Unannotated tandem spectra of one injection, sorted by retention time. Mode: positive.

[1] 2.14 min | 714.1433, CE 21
<peaks>
80.948 [270]
146.923 [181]
203.086 [999]
231.200 [243]
440.269 [235]
484.916 [209]
512.948 [922]
515.838 [252]
544.976 [306]
558.989 [344]
</peaks>

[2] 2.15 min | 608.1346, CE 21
<peaks>
107.125 [238]
126.155 [272]
159.834 [335]
256.822 [315]
433.225 [250]
438.966 [341]
452.982 [999]
464.716 [292]
470.993 [446]
484.915 [370]
485.008 [688]
538.551 [311]
</peaks>

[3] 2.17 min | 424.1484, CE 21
<peaks>
55.963 [278]
56.049 [239]
59.009 [262]
80.948 [710]
103.847 [264]
111.068 [267]
127.139 [273]
202.066 [511]
250.805 [289]
308.762 [567]
379.001 [300]
393.016 [840]
410.935 [999]
410.968 [238]
411.025 [354]
</peaks>

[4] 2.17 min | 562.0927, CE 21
<peaks>
67.422 [999]
71.066 [973]
112.596 [872]
119.444 [950]
120.822 [849]
241.762 [875]
280.371 [924]
</peaks>

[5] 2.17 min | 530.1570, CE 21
<peaks>
127.894 [238]
259.279 [229]
380.377 [239]
484.917 [303]
498.933 [999]
</peaks>

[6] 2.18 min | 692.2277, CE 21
<peaks>
88.112 [612]
102.128 [999]
163.882 [458]
548.287 [484]
</peaks>

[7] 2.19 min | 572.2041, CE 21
<peaks>
74.097 [379]
102.128 [296]
117.091 [287]
271.968 [251]
498.933 [999]
572.205 [630]
</peaks>

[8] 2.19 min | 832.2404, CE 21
<peaks>
148.157 [41]
149.045 [58]
182.107 [46]
203.085 [279]
221.084 [98]
239.095 [78]
281.052 [62]
285.011 [53]
299.062 [146]
320.190 [47]
341.018 [52]
355.070 [489]
359.028 [119]
415.036 [102]
429.089 [82]
554.974 [54]
667.048 [49]
685.984 [49]
832.240 [999]
</peaks>

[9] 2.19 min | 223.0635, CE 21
<peaks>
97.118 [17]
99.044 [83]
149.023 [43]
164.921 [72]
202.068 [12]
207.032 [94]
223.064 [999]
</peaks>

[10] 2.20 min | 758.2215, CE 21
<peaks>
83.918 [22]
149.045 [62]
167.055 [27]
203.085 [129]
221.084 [82]
225.043 [63]
239.095 [55]
239.984 [22]
257.991 [23]
269.125 [20]
281.051 [156]
299.062 [301]
337.988 [22]
341.018 [91]
344.977 [28]
355.071 [117]
359.028 [146]
415.038 [145]
429.088 [90]
503.107 [98]
623.509 [30]
758.221 [999]
</peaks>

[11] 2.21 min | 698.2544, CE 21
<peaks>
142.833 [192]
169.883 [200]
171.106 [195]
221.084 [445]
225.043 [308]
239.095 [426]
250.762 [199]
295.103 [351]
299.062 [326]
336.934 [200]
369.122 [360]
387.737 [195]
399.926 [188]
698.255 [999]
</peaks>

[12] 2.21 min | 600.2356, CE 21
<peaks>
88.112 [752]
102.128 [999]
117.091 [695]
120.879 [635]
513.427 [668]
</peaks>

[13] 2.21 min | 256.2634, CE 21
<peaks>
80.948 [29]
82.945 [8]
138.907 [5]
194.009 [41]
198.862 [5]
256.263 [999]
</peaks>

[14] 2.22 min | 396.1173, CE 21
<peaks>
119.034 [177]
137.083 [191]
165.931 [202]
203.086 [999]
332.959 [310]
382.000 [173]
</peaks>

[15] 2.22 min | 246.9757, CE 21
<peaks>
99.937 [140]
203.022 [218]
203.085 [816]
232.038 [147]
233.031 [999]
241.977 [140]
</peaks>

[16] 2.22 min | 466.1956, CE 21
<peaks>
60.081 [999]
80.948 [732]
152.816 [386]
202.090 [683]
263.085 [399]
</peaks>

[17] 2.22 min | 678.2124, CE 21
<peaks>
88.112 [999]
102.128 [465]
171.829 [418]
201.859 [367]
445.922 [386]
678.212 [449]
</peaks>

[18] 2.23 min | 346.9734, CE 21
<peaks>
242.981 [21]
260.991 [127]
272.991 [68]
275.007 [51]
276.986 [47]
287.007 [38]
291.002 [979]
292.003 [15]
305.018 [999]
309.012 [78]
323.028 [65]
331.034 [14]
337.044 [15]
346.974 [154]
</peaks>

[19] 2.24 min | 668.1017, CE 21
<peaks>
149.014 [187]
203.085 [999]
207.845 [214]
287.090 [195]
341.246 [207]
371.831 [200]
493.366 [208]
498.935 [273]
512.949 [518]
544.978 [224]
619.047 [218]
</peaks>

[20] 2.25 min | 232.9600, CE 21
<peaks>
50.018 [103]
62.083 [100]
98.090 [130]
102.872 [153]
131.897 [106]
181.807 [120]
201.005 [176]
203.021 [231]
219.016 [999]
</peaks>

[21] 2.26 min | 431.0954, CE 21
<peaks>
98.984 [64]
168.125 [25]
181.065 [65]
191.835 [35]
203.085 [160]
274.098 [150]
293.785 [29]
384.966 [28]
394.279 [31]
431.095 [999]
</peaks>

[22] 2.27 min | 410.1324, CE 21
<peaks>
58.020 [710]
60.949 [736]
83.021 [706]
168.000 [669]
207.164 [824]
257.121 [754]
272.938 [760]
292.197 [722]
320.155 [872]
346.974 [999]
396.918 [843]
</peaks>

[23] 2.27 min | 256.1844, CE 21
<peaks>
80.948 [92]
82.945 [44]
88.076 [27]
140.903 [24]
194.009 [151]
198.862 [43]
256.184 [999]
</peaks>

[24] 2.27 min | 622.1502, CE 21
<peaks>
80.948 [915]
176.972 [774]
187.121 [676]
299.258 [729]
346.208 [729]
391.681 [739]
512.237 [999]
578.128 [840]
</peaks>

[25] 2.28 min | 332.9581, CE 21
<peaks>
94.994 [37]
212.108 [36]
236.178 [36]
250.959 [40]
256.996 [188]
260.992 [89]
272.991 [56]
275.007 [999]
276.986 [361]
287.008 [87]
291.002 [736]
303.038 [332]
305.017 [935]
309.013 [89]
318.943 [41]
319.034 [36]
332.958 [555]
</peaks>

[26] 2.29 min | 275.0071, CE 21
<peaks>
58.008 [181]
108.111 [160]
203.085 [999]
</peaks>

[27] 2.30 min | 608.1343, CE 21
<peaks>
65.961 [351]
84.079 [437]
254.826 [359]
261.748 [434]
411.463 [374]
452.983 [999]
485.007 [509]
</peaks>

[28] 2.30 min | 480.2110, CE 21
<peaks>
74.096 [572]
137.829 [319]
181.986 [299]
332.958 [999]
407.031 [520]
416.388 [377]
427.378 [366]
440.228 [340]
</peaks>

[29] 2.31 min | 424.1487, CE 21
<peaks>
54.014 [198]
62.041 [217]
80.948 [334]
86.963 [244]
117.847 [198]
150.086 [193]
166.808 [216]
203.086 [999]
308.762 [423]
347.197 [266]
350.707 [217]
352.818 [233]
410.934 [604]
</peaks>

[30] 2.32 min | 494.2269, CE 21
<peaks>
64.920 [486]
80.948 [999]
102.128 [662]
191.848 [562]
211.955 [530]
254.713 [520]
481.853 [549]
</peaks>

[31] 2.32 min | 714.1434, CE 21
<peaks>
159.077 [160]
297.752 [186]
512.948 [999]
558.991 [508]
647.602 [183]
</peaks>

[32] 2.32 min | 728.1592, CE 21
<peaks>
103.990 [254]
384.138 [262]
418.055 [240]
498.931 [470]
512.951 [999]
573.494 [267]
622.614 [281]
</peaks>

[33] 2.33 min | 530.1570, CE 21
<peaks>
114.048 [509]
136.899 [452]
164.807 [438]
171.155 [494]
350.124 [445]
350.159 [446]
407.034 [532]
453.280 [500]
455.982 [473]
498.933 [999]
513.887 [567]
</peaks>

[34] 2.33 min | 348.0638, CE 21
<peaks>
51.942 [53]
80.948 [69]
152.974 [48]
176.893 [54]
245.802 [52]
261.992 [128]
273.992 [79]
291.003 [247]
292.002 [917]
305.018 [212]
306.018 [999]
324.029 [52]
348.066 [944]
</peaks>

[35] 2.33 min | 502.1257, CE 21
<peaks>
114.998 [969]
117.092 [944]
137.087 [976]
232.873 [895]
243.816 [949]
318.065 [999]
404.487 [956]
446.222 [917]
</peaks>

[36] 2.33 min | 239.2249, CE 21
<peaks>
54.069 [71]
102.128 [999]
129.013 [70]
161.060 [80]
172.821 [89]
183.160 [73]
193.124 [71]
202.088 [109]
221.117 [96]
223.062 [67]
225.848 [68]
229.273 [68]
</peaks>

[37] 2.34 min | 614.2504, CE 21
<peaks>
76.962 [298]
102.128 [999]
202.090 [377]
357.067 [579]
525.248 [340]
546.869 [333]
</peaks>

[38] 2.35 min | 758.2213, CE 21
<peaks>
149.045 [86]
221.085 [77]
225.043 [49]
239.096 [41]
281.050 [157]
299.062 [321]
341.018 [71]
355.070 [126]
359.029 [146]
369.119 [23]
378.023 [21]
414.978 [24]
415.038 [125]
429.088 [120]
487.879 [20]
503.107 [111]
604.844 [23]
758.221 [999]
</peaks>

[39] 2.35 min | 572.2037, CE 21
<peaks>
68.060 [820]
103.848 [920]
120.971 [999]
213.272 [808]
336.809 [863]
376.226 [875]
383.969 [890]
488.739 [905]
</peaks>

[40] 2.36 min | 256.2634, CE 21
<peaks>
80.948 [17]
194.009 [39]
198.862 [8]
256.263 [999]
</peaks>

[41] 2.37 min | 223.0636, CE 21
<peaks>
76.981 [22]
99.044 [29]
149.024 [41]
164.920 [27]
177.126 [22]
202.090 [36]
207.032 [77]
209.012 [32]
220.226 [20]
220.239 [19]
223.063 [999]
</peaks>

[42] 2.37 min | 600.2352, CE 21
<peaks>
78.943 [870]
112.999 [839]
117.091 [941]
121.952 [982]
138.834 [774]
296.925 [973]
418.286 [934]
445.260 [999]
</peaks>

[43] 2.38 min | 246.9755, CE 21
<peaks>
55.070 [286]
60.040 [312]
67.070 [342]
93.876 [374]
148.815 [410]
152.959 [311]
233.032 [999]
246.976 [385]
</peaks>

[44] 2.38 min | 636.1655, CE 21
<peaks>
105.113 [347]
108.073 [385]
150.823 [364]
202.090 [584]
225.281 [342]
264.169 [343]
372.327 [395]
424.950 [495]
432.954 [356]
438.967 [999]
452.983 [657]
485.007 [530]
513.039 [602]
</peaks>

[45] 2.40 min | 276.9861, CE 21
<peaks>
55.026 [54]
126.158 [67]
138.022 [52]
159.904 [55]
221.116 [64]
234.185 [80]
235.169 [152]
246.976 [125]
262.970 [351]
276.986 [999]
</peaks>

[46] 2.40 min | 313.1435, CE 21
<peaks>
51.932 [521]
80.948 [939]
82.945 [728]
106.929 [519]
186.095 [581]
205.765 [649]
232.796 [590]
243.047 [678]
281.051 [574]
299.062 [999]
</peaks>

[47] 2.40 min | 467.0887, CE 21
<peaks>
65.969 [64]
127.029 [58]
203.085 [356]
346.973 [132]
363.005 [118]
376.840 [56]
379.000 [324]
393.016 [999]
410.934 [87]
411.026 [373]
426.798 [74]
453.069 [69]
467.089 [79]
</peaks>

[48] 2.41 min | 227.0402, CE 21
<peaks>
102.128 [46]
134.104 [29]
161.145 [28]
167.019 [30]
180.230 [23]
183.014 [42]
185.029 [68]
197.029 [206]
201.024 [36]
210.186 [25]
213.025 [79]
215.040 [999]
220.757 [26]
227.041 [81]
</peaks>

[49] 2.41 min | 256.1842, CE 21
<peaks>
80.948 [44]
82.945 [27]
88.075 [24]
194.009 [143]
256.184 [999]
</peaks>

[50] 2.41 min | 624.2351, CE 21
<peaks>
107.092 [252]
202.090 [415]
221.085 [404]
239.095 [340]
290.037 [252]
295.103 [376]
369.120 [262]
428.123 [224]
437.362 [220]
459.087 [248]
491.050 [260]
528.083 [219]
624.235 [999]
</peaks>

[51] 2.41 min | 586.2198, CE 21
<peaks>
74.096 [999]
87.044 [874]
138.938 [534]
145.927 [503]
176.874 [585]
</peaks>

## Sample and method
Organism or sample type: Homo sapiens; human cytomegalovirus
Instrument: Thermo Orbitrap Exploris 240
This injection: treatment: HCMV infection with phosphonoacetic acid; dose: 100 ug/mL; time: 72 hours post infection; method: positive mode, reversed phase C18; strain: primary human foreskin fibroblasts (HFF); material: cultured primary fibroblast cells
Study: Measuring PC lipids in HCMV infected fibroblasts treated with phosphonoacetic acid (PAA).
